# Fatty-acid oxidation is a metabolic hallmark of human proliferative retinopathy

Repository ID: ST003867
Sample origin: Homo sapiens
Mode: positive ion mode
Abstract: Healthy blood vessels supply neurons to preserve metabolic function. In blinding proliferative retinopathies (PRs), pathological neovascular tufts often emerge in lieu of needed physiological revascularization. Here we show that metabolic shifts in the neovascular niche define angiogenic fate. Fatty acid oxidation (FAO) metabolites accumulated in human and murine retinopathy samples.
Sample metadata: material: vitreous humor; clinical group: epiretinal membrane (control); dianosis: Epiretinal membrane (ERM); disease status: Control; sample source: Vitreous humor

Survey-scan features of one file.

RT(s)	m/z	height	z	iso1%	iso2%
285	282.120	1.2e5	-	-	-
285	77.039	1.2e5	-	-	-
286	144.066	1.5e6	-	-	-
286	156.042	1.1e5	-	-	-
286	216.085	1.5e6	1	11	-
286	87.044	1.5e5	-	-	-
287	140.011	1.0e5	-	-	-
287	98.984	8.4e5	-	-	-
287	294.003	3.0e5	-	-	-
287	154.966	1.3e5	-	-	-
287	195.993	1.0e5	-	-	-
288	126.022	1.8e5	-	-	-
288	437.193	1.3e5	-	-	-
288	110.522	1.0e5	-	-	-
288	121.065	8.3e4	-	-	-
288	114.091	8.0e5	-	-	-
288	214.155	8.0e5	1	12	-
288	205.071	2.0e5	-	-	-
288	199.100	1.5e5	-	-	-
289	223.081	9.1e5	-	-	-
289	214.084	2.8e5	-	-	-
289	119.068	2.0e5	-	-	-
289	155.974	1.9e5	-	-	-
289	197.128	1.5e5	-	-	-
289	201.160	1.3e5	-	-	-
289	229.988	2.5e5	-	-	-
289	178.991	1.0e5	-	-	-
289	203.047	9.5e4	-	-	-
290	154.123	2.7e5	1	12	-
290	410.051	2.1e5	-	-	-
290	205.057	1.6e5	-	-	-
290	174.969	9.6e4	-	-	-
290	433.154	8.0e4	-	-	-
290	391.102	1.6e5	-	-	-
290	140.068	1.4e5	-	-	-
290	172.133	1.3e5	-	-	-
290	317.020	1.3e5	-	-	-
290	281.030	1.2e5	-	-	-
290	283.104	1.0e5	-	-	-
290	167.974	8.8e4	-	-	-
